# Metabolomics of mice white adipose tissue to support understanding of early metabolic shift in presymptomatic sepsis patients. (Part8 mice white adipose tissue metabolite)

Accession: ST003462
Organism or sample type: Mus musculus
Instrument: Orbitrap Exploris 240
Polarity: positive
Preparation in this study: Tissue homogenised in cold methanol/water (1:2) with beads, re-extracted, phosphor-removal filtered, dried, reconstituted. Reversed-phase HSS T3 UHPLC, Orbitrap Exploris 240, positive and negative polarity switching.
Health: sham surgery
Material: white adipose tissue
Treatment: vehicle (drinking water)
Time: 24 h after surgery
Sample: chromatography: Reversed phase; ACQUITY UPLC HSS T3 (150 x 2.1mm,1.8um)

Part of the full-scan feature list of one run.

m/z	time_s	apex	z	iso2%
482.405	600	8.7e4	-	-
197.117	600	7.3e4	-	-
566.322	601	2.0e5	-	-
549.918	601	1.3e5	-	-
125.032	601	8.8e4	-	-
261.242	601	8.1e4	-	-
187.133	601	7.6e4	-	-
139.075	601	7.5e4	-	-
119.085	601	7.0e4	-	-
619.527	601	6.4e4	-	-
491.374	602	8.8e4	-	-
397.272	602	8.7e4	-	-
548.452	602	8.7e4	-	-
804.490	602	8.4e4	-	-
135.117	602	7.9e4	-	-
300.290	602	7.5e4	-	-
440.267	602	7.2e4	-	-
624.237	602	6.5e4	-	-
265.253	602	6.3e4	-	-
367.251	602	1.7e5	-	-
400.342	602	1.6e5	-	-
687.243	602	1.6e5	-	-
358.241	602	1.5e5	-	-
84.044	602	9.2e4	-	-
213.160	602	8.9e4	-	-
223.169	602	8.8e4	-	-
85.101	602	7.3e4	-	-
143.070	602	7.2e4	-	-
591.496	602	6.7e4	-	-
353.230	603	4.0e5	-	-
294.240	603	3.7e5	-	-
654.259	603	1.5e5	-	-
348.274	603	9.4e4	-	-
129.055	603	9.2e4	-	-
637.468	603	7.3e4	-	-
502.293	604	1.4e5	-	-
398.233	604	1.1e5	-	-
359.243	604	1.1e5	-	-
193.122	604	8.8e4	-	-
369.384	604	7.4e4	-	-
478.292	604	2.2e5	-	-
309.240	604	1.3e5	-	-
99.080	604	8.3e4	-	-
89.085	604	8.2e4	-	-
684.297	604	6.3e4	-	-
87.084	605	2.3e5	-	-
174.961	605	8.7e4	-	-
144.983	605	8.0e4	-	-
315.134	605	7.5e4	-	-
257.248	605	7.1e4	-	-
549.416	606	2.3e5	-	-
285.298	606	9.6e4	-	-
301.238	606	8.5e4	-	-
200.165	606	7.9e4	-	-
127.112	606	6.9e4	-	-
190.988	606	6.7e4	-	-
127.075	607	8.1e4	-	-
136.990	607	7.2e4	-	-
495.224	607	6.8e4	-	-
197.154	607	6.8e4	-	-
360.363	608	1.7e5	-	-
158.096	608	9.8e4	-	-
129.048	608	7.2e4	-	-
89.964	608	6.8e4	-	-
172.170	608	6.7e4	-	-
287.149	608	8.3e4	-	-
150.112	608	6.7e4	-	-
250.214	609	1.7e5	-	-
125.032	609	7.5e4	-	-
507.793	609	7.3e4	-	-
225.185	609	7.1e4	-	-
239.200	609	6.8e4	-	-
200.128	610	9.3e4	-	-
98.079	610	7.5e4	-	-
528.768	610	6.5e4	-	-
365.303	610	6.4e4	-	-
115.039	610	1.4e5	-	-
565.855	610	9.1e4	-	-
380.337	610	8.2e4	-	-
609.882	610	7.6e4	-	-
152.969	610	7.5e4	-	-
448.350	610	7.1e4	-	-
653.407	610	6.8e4	-	-
249.206	610	6.8e4	-	-
97.101	610	6.7e4	-	-
285.206	610	6.6e4	-	-
106.086	610	6.1e4	-	-
446.802	611	8.0e4	-	-
526.432	611	7.2e4	-	-
213.185	611	6.9e4	-	-
491.309	611	6.8e4	-	-
570.458	611	6.4e4	-	-
153.127	611	6.2e4	-	-
299.258	612	7.9e5	1	-
281.247	612	1.4e5	-	-
521.829	612	8.4e4	-	-
114.055	612	6.8e4	-	-
313.274	612	4.7e5	1	-
354.270	612	9.9e4	-	-
255.158	612	8.1e4	-	-
573.358	612	6.8e4	-	-
253.180	612	6.5e4	-	-
321.240	613	1.2e5	-	-
586.452	613	9.3e4	-	-
319.284	613	6.8e4	-	-
387.322	614	1.3e5	-	-
542.426	614	7.7e4	-	-
185.154	614	8.4e4	-	-
482.405	614	7.9e4	-	-
481.817	614	7.5e4	-	-
498.400	615	9.2e4	-	-
518.812	615	8.6e4	-	-
131.070	615	7.9e4	-	-
254.248	615	7.0e4	-	-
261.242	616	6.2e5	1	-
320.316	616	2.8e5	-	-
303.289	616	1.6e5	-	-
383.246	616	1.2e5	-	-
311.295	616	1.7e5	-	-
568.340	616	1.1e5	-	-
400.273	616	1.0e5	-	-
521.326	616	9.9e4	-	-
454.374	616	8.6e4	-	-
154.123	616	7.3e4	-	-
283.225	616	7.3e4	-	-
619.527	616	7.3e4	-	-
143.070	616	7.1e4	-	-
343.296	616	6.4e4	-	-
363.172	617	7.6e5	1	-
385.154	617	3.8e5	1	-
326.269	617	2.0e5	-	-
394.214	617	1.6e5	-	-
527.403	617	1.6e5	-	-
281.210	617	9.5e4	-	-
410.348	617	9.0e4	-	-
296.899	617	9.0e4	-	-
187.133	617	8.1e4	-	-
136.990	617	7.9e4	-	-
174.962	617	7.8e4	-	-
103.050	617	7.6e4	-	-
344.316	617	6.8e4	-	-
313.310	617	6.3e4	-	-
194.115	618	4.3e5	-	-
283.263	618	4.0e5	-	-
305.269	618	1.6e5	-	-
137.096	618	9.9e4	-	-
631.392	618	9.1e4	-	-
265.253	618	8.1e4	-	-
318.264	618	7.5e4	-	-
401.128	618	6.8e4	-	-
73.969	618	6.6e4	-	-
469.295	618	6.6e4	-	-
319.284	618	6.4e4	-	-
303.253	618	1.1e5	-	-
135.080	618	8.7e4	-	-
237.221	618	7.6e4	-	-
325.235	619	3.4e5	-	-
590.427	619	1.0e5	-	-
513.322	619	9.3e4	-	-
678.479	619	8.4e4	-	-
278.247	619	7.8e4	-	-
257.247	619	6.8e4	-	-
479.371	619	6.7e4	-	-
281.912	620	1.1e5	-	-
527.905	620	1.1e5	-	-
96.044	620	8.0e4	-	-
544.340	620	3.9e5	1	-
399.272	620	1.1e5	-	-
284.267	620	7.3e4	-	-
300.290	620	6.1e4	-	-
370.295	621	3.5e5	1	-
197.154	621	8.1e4	-	-
336.311	621	7.2e4	-	-
193.970	621	6.8e4	-	-
129.048	621	6.2e4	-	-
760.463	622	1.0e5	-	-
114.066	622	6.2e4	-	-
546.400	622	8.5e4	-	-
458.348	623	1.3e5	-	-
491.309	623	7.3e4	-	-
528.768	623	7.1e4	-	-
414.321	624	2.0e5	-	-
542.322	624	1.1e5	-	-
293.247	624	6.3e4	-	-
570.356	624	1.4e5	-	-
502.374	624	9.5e4	-	-
361.222	624	7.2e4	-	-
624.236	624	7.1e4	-	-
207.159	624	7.0e4	-	-
287.269	624	6.7e4	-	-
153.127	624	6.3e4	-	-
127.112	625	1.1e5	-	-
321.240	625	8.4e4	-	-
507.793	625	7.2e4	-	-
268.227	625	6.9e4	-	-
70.073	625	6.6e4	-	-
463.343	626	1.2e5	-	-
565.855	626	9.1e4	-	-
804.490	626	8.4e4	-	-
505.891	626	7.9e4	-	-
